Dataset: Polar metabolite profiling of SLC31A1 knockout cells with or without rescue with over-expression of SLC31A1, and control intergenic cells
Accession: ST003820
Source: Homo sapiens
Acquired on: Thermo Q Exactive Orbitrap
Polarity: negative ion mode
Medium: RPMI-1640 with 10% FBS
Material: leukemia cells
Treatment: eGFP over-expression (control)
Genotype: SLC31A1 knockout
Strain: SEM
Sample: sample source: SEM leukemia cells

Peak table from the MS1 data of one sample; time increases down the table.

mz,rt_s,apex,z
392.986,198,1.2e6,-
154.014,198,7.1e5,-
458.943,198,5.3e5,-
178.980,198,4.8e5,-
105.022,198,3.7e5,-
177.997,198,2.6e5,-
325.184,200,4.1e5,-
297.153,200,3.6e5,-
194.006,200,4.5e5,-
480.891,200,4.5e5,-
299.122,200,3.5e5,-
105.976,200,2.8e5,-
118.030,202,5.9e5,-
165.067,202,4.7e5,-
222.970,202,4.4e5,-
111.009,202,4.0e5,-
886.852,203,6.9e5,-
216.992,203,5.0e5,-
117.056,203,3.9e5,-
586.981,203,3.0e5,-
178.984,205,1.3e6,-
169.999,205,7.8e5,-
84.009,205,3.5e5,-
135.030,206,3.7e6,-
99.009,206,1.1e6,-
166.999,206,9.5e5,-
117.019,206,7.5e5,-
89.024,206,6.7e5,-
381.970,206,4.8e5,-
415.181,206,3.5e5,-
161.009,206,3.4e5,-
428.903,206,3.0e5,-
336.327,206,2.9e5,-
122.995,208,1.6e6,-
204.981,208,1.5e6,-
153.986,208,5.3e5,-
91.030,208,2.9e5,-
426.962,210,3.1e6,1
179.000,210,1.3e6,-
216.933,210,1.1e6,-
87.045,210,9.9e5,-
121.983,210,7.6e5,-
367.971,210,6.4e5,-
198.977,210,5.3e5,-
335.946,210,5.0e5,-
448.919,211,1.8e6,-
855.884,211,1.3e6,1
95.980,211,1.2e6,-
170.009,211,1.1e6,-
120.009,211,1.0e6,-
462.900,211,1.0e6,-
109.987,211,4.4e5,-
450.915,211,3.6e5,-
427.010,211,3.2e5,-
464.893,211,2.7e5,-
152.971,213,3.6e6,-
151.963,213,2.5e6,-
552.936,213,2.3e6,-
165.997,213,1.4e6,-
168.966,213,1.2e6,-
876.862,213,8.7e5,-
213.981,213,5.0e5,-
151.993,213,4.8e5,-
375.939,213,4.4e5,-
584.908,213,4.2e5,-
92.998,213,3.6e5,-
258.978,213,3.3e5,-
414.920,214,1.2e6,1
183.066,214,1.4e6,-
153.007,214,9.5e5,-
133.994,214,8.3e5,-
427.175,214,7.3e5,-
127.967,214,7.0e5,-
161.036,214,6.9e5,-
94.996,214,5.8e5,-
167.958,214,5.5e5,-
382.983,214,4.2e5,-
400.948,214,3.3e5,-
379.007,215,1.2e6,-
404.929,215,7.6e5,-
427.909,215,4.0e5,-
319.969,216,2.0e6,-
229.954,216,1.6e6,-
127.976,216,1.4e6,-
96.977,216,7.7e5,-
426.702,216,5.4e5,-
127.004,216,5.3e5,-
526.862,216,5.0e5,-
553.939,216,4.5e5,-
296.956,216,4.4e5,-
554.932,216,4.2e5,-
98.025,216,3.8e5,-
431.932,217,8.0e5,-
230.947,217,3.5e6,-
854.882,217,2.7e6,-
260.923,217,1.8e6,-
426.976,217,1.7e6,-
412.956,217,1.2e6,-
155.976,217,1.1e6,-
109.983,217,8.6e5,-
95.014,217,7.2e5,-
430.927,219,3.4e6,-
170.958,219,2.2e6,-
184.952,219,1.2e6,-
125.036,219,1.1e6,-
149.993,219,6.9e5,-
426.873,219,5.9e5,-
449.922,219,4.2e5,-
322.980,220,5.1e5,-
308.960,221,1.3e6,-
105.022,221,1.1e6,-
237.124,221,1.0e6,-
348.012,221,4.6e5,-
106.736,222,1.1e6,-
230.962,222,7.4e5,-
185.960,224,3.2e6,-
844.892,224,2.3e6,-
430.940,224,1.6e6,-
114.968,224,1.5e6,-
258.000,224,1.4e6,-
155.963,224,1.4e6,-
291.949,224,1.1e6,-
426.890,224,1.0e6,-
113.960,224,1.0e6,-
109.987,224,9.1e5,-
294.969,224,6.3e5,-
494.891,224,6.0e5,-
618.955,225,1.9e6,-
426.899,225,1.9e6,-
152.995,225,1.7e6,-
129.019,225,1.5e6,-
109.983,225,1.4e6,-
395.175,225,9.8e5,-
340.963,225,5.3e5,-
824.908,227,2.8e6,-
293.953,228,7.1e5,-
243.990,228,2.8e5,-
134.007,229,1.9e6,-
136.994,229,1.5e6,-
395.169,229,1.5e6,-
395.016,230,9.2e5,-
156.966,230,2.5e6,-
258.092,230,1.4e6,-
87.996,232,1.5e6,-
258.008,232,9.5e5,-
258.977,232,9.4e5,-
142.963,233,3.3e6,-
153.988,233,2.2e6,-
258.004,233,1.9e6,-
231.954,233,1.4e6,-
167.004,235,3.1e6,-
138.002,235,2.9e6,-
395.175,235,2.6e6,-
139.985,235,2.1e6,-
290.957,235,1.5e6,-
306.962,237,1.6e6,-
494.890,237,1.1e6,-
257.935,238,1.6e6,-
394.877,238,1.3e6,-
395.007,239,3.3e6,-
117.019,240,3.3e6,-
335.017,240,3.0e6,-
814.918,240,2.8e6,-
241.974,240,1.8e6,-
243.990,240,1.6e6,-
275.013,240,1.1e6,-
261.959,241,2.0e6,-
395.015,241,1.4e6,-
258.008,241,1.0e6,-
372.957,242,1.3e6,-
168.984,243,3.7e6,-
87.996,243,3.1e6,-
226.009,243,2.0e6,-
293.176,243,2.0e6,-
91.741,243,1.7e6,-
258.082,244,1.2e6,-
258.004,244,3.6e6,-
306.967,244,3.3e6,-
197.480,244,2.7e6,-
185.960,244,2.6e6,-
258.030,244,2.5e6,-
261.989,244,2.3e6,-
87.995,244,2.2e6,-
156.001,244,2.2e6,-
173.006,246,1.9e6,-
201.001,248,3.6e6,-
814.918,248,3.0e6,-
78.906,248,1.9e6,-
302.015,248,1.2e6,-
618.954,249,1.5e6,-
309.993,251,1.8e6,-
202.987,252,3.5e6,-
394.752,252,3.2e6,-
256.974,252,2.6e6,-
395.015,254,1.4e6,-
243.990,254,1.3e6,-
257.869,254,3.5e6,-
212.984,254,2.5e6,-
273.984,254,2.2e6,-
226.009,254,2.1e6,-
